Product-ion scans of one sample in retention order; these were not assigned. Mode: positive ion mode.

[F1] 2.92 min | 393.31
56.9663 37
69.0350 27
70.0668 15
86.0983 10
98.9771 49
104.1089 100
112.0526 12
112.9926 9
143.0041 11
149.0255 40
150.0289 9
168.1045 16
184.0657 67
216.0903 9

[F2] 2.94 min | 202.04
56.9664 39
69.0352 36
80.0512 19
84.0825 17
84.9615 24
85.0302 25
86.0982 22
97.0301 17
98.9771 100
100.0775 32
104.1088 81
108.0462 91
110.9773 18
184.0647 31

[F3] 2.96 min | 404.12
56.9663 17
98.9774 31
104.1087 31
112.0526 13
149.0468 100
150.0466 36
151.0264 52
151.0434 25
152.0268 15
184.0660 12
222.0228 15
360.2405 31
361.2426 34
362.2410 15

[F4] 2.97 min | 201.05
56.9663 24
69.0351 55
69.0713 15
73.0298 16
80.0510 14
81.0352 18
85.0300 31
88.0774 21
97.0300 15
98.9771 100
104.1088 39
108.0462 89
158.9982 22
184.0654 29

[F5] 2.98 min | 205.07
60.0823 6
63.9222 5
85.0302 100
144.1239 5
149.0259 11
205.0712 7

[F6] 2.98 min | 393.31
56.9662 34
69.0351 9
70.0669 10
98.9770 61
102.9697 7
104.1086 100
112.0525 11
113.8771 8
115.1248 11
136.0637 15
136.9329 8
149.0250 13
168.1036 9
184.0665 32

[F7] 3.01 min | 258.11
60.0823 12
86.0981 23
104.1087 100
125.0016 23
184.0759 8
258.1127 22

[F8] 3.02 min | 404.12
98.9770 22
104.1086 18
136.0635 12
136.9330 10
149.0466 100
150.0463 25
151.0258 35
151.0440 14
154.9437 18
167.0577 16
304.9752 12
360.2422 26
361.2443 30
362.2403 14

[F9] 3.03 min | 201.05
56.9662 31
69.0352 64
85.0300 30
88.0770 12
97.0301 14
98.9771 100
102.0930 13
104.1085 41
108.0461 81
113.8786 10
136.9329 60
154.9437 37
158.9987 17
184.0652 18

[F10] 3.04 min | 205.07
51.9446 3
60.0822 10
72.8838 4
85.0301 100
86.0335 6
113.8807 5
136.9339 5
150.0431 5
151.8390 5
205.0713 8

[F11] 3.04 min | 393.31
69.0351 13
84.0458 9
89.9756 9
97.0302 9
98.9770 40
104.1088 100
113.8773 8
136.0636 50
136.9329 15
149.0255 28
154.9434 15
168.1037 9
184.0665 13
289.0031 29

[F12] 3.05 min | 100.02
55.0557 6
61.9428 6
69.0352 100
70.0386 7

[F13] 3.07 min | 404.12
69.0350 13
132.9601 19
136.0635 16
136.9329 29
149.0468 100
150.0467 29
151.0259 43
154.9434 30
170.9160 40
212.9268 24
304.9743 66
360.2415 42
361.2422 39
362.2399 18

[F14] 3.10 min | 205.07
60.0822 18
71.0691 4
72.8805 5
84.0461 4
85.0300 100
89.9787 5
113.8759 5
136.9328 18
149.0255 20
154.9440 8

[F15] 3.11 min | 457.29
72.8808 8
104.1088 9
136.0633 10
154.9430 7
160.1888 8
170.9154 9
180.9069 9
196.1344 8
260.8738 100
262.1102 8
278.8857 52
304.9764 15
358.8525 11
393.2580 8

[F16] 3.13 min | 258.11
60.0824 13
86.0982 21
104.1087 100
125.0016 25
184.0758 5
258.1133 14

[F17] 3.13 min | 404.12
69.0352 16
132.9597 18
136.9335 15
149.0468 100
150.0469 26
151.0260 86
151.0443 13
152.0258 22
154.9439 18
170.9164 42
212.9267 29
304.9743 75
360.2410 20
361.2427 25

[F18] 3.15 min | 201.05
57.0713 9
69.0351 19
69.0713 8
80.0509 8
88.0774 15
98.9771 9
98.9859 9
102.0929 9
104.1088 16
108.0462 42
136.9329 67
154.9436 100
172.9543 35
184.0655 15

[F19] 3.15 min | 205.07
57.0714 3
60.0825 14
85.0301 100
86.0337 8
136.9329 29
149.0251 20
154.9435 15
172.9550 3
205.0715 10

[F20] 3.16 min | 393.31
72.8800 5
98.9859 100
104.1088 29
113.8767 5
136.0630 5
136.9331 22
149.0251 24
152.8380 5
154.9433 15
262.8726 16
280.8838 6
289.0016 10
296.0685 5
311.2939 5

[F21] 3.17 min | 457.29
72.8805 4
89.9774 4
136.9328 4
157.9571 4
180.9072 18
242.8646 21
260.8741 100
261.8772 16
278.8849 72
358.8538 17
366.0795 4

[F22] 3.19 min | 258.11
60.0822 6
86.0982 14
104.1087 100
105.1121 3
125.0014 17
258.1129 22

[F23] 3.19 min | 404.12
69.0351 16
132.9602 14
149.0468 100
150.0462 32
151.0261 52
151.0446 17
152.0265 16
170.9161 50
212.9273 25
226.9432 14
304.9746 80
360.2413 33
361.2425 28
362.2430 13

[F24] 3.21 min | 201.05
69.0352 32
69.0715 11
74.0617 6
85.0300 6
88.0773 17
98.9858 15
102.0933 7
104.1087 25
108.0461 51
118.9225 16
136.9330 100
154.9435 100
172.9546 28
184.0651 20

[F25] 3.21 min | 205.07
64.9027 3
75.0082 5
81.0719 4
85.0301 100
89.9734 4
113.1149 4
113.8720 6
136.9326 19
149.0256 19
154.9435 5
162.0949 4

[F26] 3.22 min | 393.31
89.9767 3
98.9859 100
104.1088 12
136.9329 4
149.0253 11
150.0287 5
226.1252 3
262.8742 4
264.1512 3
280.0045 3
280.8847 12

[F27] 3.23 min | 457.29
72.8786 3
94.9072 3
98.9858 6
136.9328 3
180.9077 13
198.1917 3
226.8538 4
242.8645 21
260.8744 100
261.8766 14
278.8846 67
279.8864 5
355.8506 3
358.8511 27

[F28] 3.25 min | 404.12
69.0351 25
132.9603 21
149.0468 100
150.0465 25
151.0262 50
151.0439 20
152.0260 15
167.0572 13
170.9159 44
170.9763 15
212.9268 35
304.9744 91
360.2413 34
361.2438 40

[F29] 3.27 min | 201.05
57.0711 11
67.0556 11
69.0353 22
69.0712 11
81.0714 9
88.0774 28
98.9860 20
102.0928 11
104.1086 15
108.0462 41
136.9329 81
154.9436 100
172.9542 32
184.0665 15

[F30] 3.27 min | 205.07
60.0824 11
85.0301 100
86.0333 4
113.8766 4
136.9325 32
149.0250 28
154.9439 16
205.0713 4

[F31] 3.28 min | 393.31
98.9859 100
104.1089 14
136.9329 5
149.0256 12
150.0292 10
154.9439 4
196.9642 4
262.8739 11
280.8820 6
289.0023 5
382.6707 3

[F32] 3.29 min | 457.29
80.9089 3
88.0411 6
98.9859 5
154.9433 5
160.0011 3
180.9078 13
242.8632 22
260.8742 100
261.8752 7
278.8853 63
279.8866 6
358.8485 22

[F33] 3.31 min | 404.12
69.0351 20
97.0302 17
132.9604 10
149.0465 83
150.0474 25
151.0261 41
151.0434 16
170.9160 60
212.9267 42
226.9426 9
304.9745 100
306.8414 17
360.2414 40
361.2416 32

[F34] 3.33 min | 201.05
57.0713 8
69.0351 7
70.0748 5
74.0614 6
88.0773 7
96.8823 5
98.9854 8
102.0930 8
108.0464 26
113.8727 6
123.9412 5
136.9326 100
154.9433 48
184.0796 6

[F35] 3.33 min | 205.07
53.9022 3
57.0714 7
60.0823 20
85.0302 100
113.8777 4
136.9330 35
149.0250 34
154.9439 20
205.0707 5

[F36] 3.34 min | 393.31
64.9134 3
72.8804 3
74.0979 3
89.9781 5
98.9859 100
104.1088 26
136.9330 15
149.0255 20
150.0290 6
154.9442 5
172.9559 4
196.9650 5
262.8739 20

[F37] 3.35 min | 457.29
88.0410 4
89.9786 4
98.9861 7
136.9330 4
143.0450 3
154.9430 4
180.9078 14
242.8649 14
245.2028 4
260.8741 100
261.8748 15
278.8848 56
358.8517 23
455.5082 5

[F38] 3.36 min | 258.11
60.0824 12
86.0981 24
104.1088 100
125.0015 20
184.0757 7
258.1122 15

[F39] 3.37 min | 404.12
69.0350 15
132.9601 14
149.0467 100
150.0465 25
151.0259 45
151.0438 17
152.0268 14
167.0577 8
170.9156 40
212.9266 30
226.9435 7
304.9743 85
360.2415 31
361.2412 24

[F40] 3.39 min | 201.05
57.0712 12
69.0351 19
69.0715 14
84.0459 11
88.0774 31
98.9768 11
98.9858 20
102.0930 17
104.1088 18
108.0461 50
136.9329 77
154.9435 100
172.9542 39
184.0660 12

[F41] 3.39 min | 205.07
60.0822 26
72.8823 6
85.0302 100
89.9795 6
136.9331 34
149.0254 25
154.9435 13

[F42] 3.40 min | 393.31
74.0977 6
85.1104 6
98.9858 100
104.1087 57
104.1360 6
136.9330 13
149.0257 32
150.0290 10
154.9440 8
187.2207 8
262.8726 11
280.8839 12
289.0020 12
295.0154 9

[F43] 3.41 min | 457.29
88.0408 6
89.9760 8
98.9855 8
113.8797 5
242.8645 26
260.8739 100
278.8854 63
279.8882 9
289.1940 6
304.9747 9
318.2966 6
358.8522 30
455.5156 9

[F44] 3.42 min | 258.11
60.0822 10
86.0980 17
98.9857 4
104.1087 100
125.0014 25
184.0758 7

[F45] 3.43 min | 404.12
69.0351 6
81.0346 6
89.9711 7
132.9599 6
149.0466 66
150.0467 19
151.0264 29
151.0433 6
170.9167 33
212.9272 30
304.9747 100
306.9752 7
360.2425 12
361.2438 26

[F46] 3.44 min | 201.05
57.0713 11
69.0350 23
69.0714 12
80.0510 11
88.0774 24
98.9773 11
98.9860 17
102.0930 13
104.1086 21
108.0461 38
118.9226 12
136.9329 81
154.9434 100
172.9545 32

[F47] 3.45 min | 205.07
53.9506 4
60.0823 6
85.0301 100
113.8749 10
136.9328 36
145.0517 6
149.0253 22
154.9440 11

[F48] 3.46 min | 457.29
52.0068 4
88.0410 9
98.9857 9
104.1089 9
170.9162 9
212.9270 8
242.8665 8
260.8736 100
261.8772 12
278.8836 66
358.8531 12

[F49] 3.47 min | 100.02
55.0559 22
69.0351 100
70.0385 8
71.0507 10
72.8804 9
81.0719 6
83.0874 11
89.9770 10

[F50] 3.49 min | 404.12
97.0303 12
114.9497 12
132.9605 17
149.0469 72
150.0463 21
151.0265 42
167.0579 11
170.9159 39
212.9265 26
304.9745 100
305.9762 12
360.2411 33
361.2412 29
362.2407 12

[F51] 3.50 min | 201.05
57.0714 7
69.0351 14
80.0511 9
84.9616 8
88.0775 12
95.0876 8
98.9772 22
98.9859 10
102.0933 8
108.0462 50
118.9226 8
136.9330 100
154.9435 77
172.9553 11

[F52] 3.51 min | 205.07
57.0714 4
60.0822 18
85.0301 100
86.0331 4
98.0254 4
121.0306 4
132.0723 4
136.9326 23
149.0251 26
154.9440 13
205.0708 5

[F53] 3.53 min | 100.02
53.0401 5
55.0193 3
55.0557 17
69.0352 100
70.0385 6
71.0507 3
81.0715 14
83.0508 13
83.0872 6
89.9772 4

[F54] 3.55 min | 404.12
97.0302 6
132.9603 16
149.0467 59
150.0474 16
151.0259 31
151.0433 12
152.0258 11
170.9157 41
212.9270 33
304.9750 100
305.9784 7
360.2423 13
361.2442 21
362.2448 6

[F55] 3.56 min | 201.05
69.0351 28
69.0714 19
80.0512 8
84.0460 15
85.0300 15
88.0774 21
98.9771 28
98.9857 26
102.0933 8
104.1087 17
108.0461 51
136.9330 96
154.9436 100
172.9540 33

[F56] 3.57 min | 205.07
57.0713 5
60.0823 10
67.0576 5
85.0302 100
86.0335 8
113.8766 5
113.8843 5
114.0317 5
136.9333 32
149.0256 31
153.8952 4
154.0324 5
154.9436 22

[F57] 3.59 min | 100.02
55.0556 32
57.0348 8
69.0351 100
70.0386 12
71.0506 8
81.0351 9
81.0714 13
83.0507 8
89.9203 7
89.9753 12

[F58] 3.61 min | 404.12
97.0301 8
114.9496 8
132.9602 25
149.0469 73
150.0477 26
151.0259 48
167.0584 7
170.9161 53
212.9268 42
226.9428 8
304.9748 100
305.9778 8
360.2422 9
361.2437 20

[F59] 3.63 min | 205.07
57.0714 3
60.0824 14
85.0302 100
86.0336 3
136.9330 24
149.0252 26
154.9439 14
205.0715 13

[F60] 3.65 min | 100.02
53.0401 5
55.0194 3
55.0557 15
69.0352 100
70.0385 4
71.0507 5
81.0715 11
83.0508 10
83.0874 12
89.9768 4

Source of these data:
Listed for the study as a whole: Bacteria, Fungi
MS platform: Q Exactive Plus
Material: building material coupon swab
Setting: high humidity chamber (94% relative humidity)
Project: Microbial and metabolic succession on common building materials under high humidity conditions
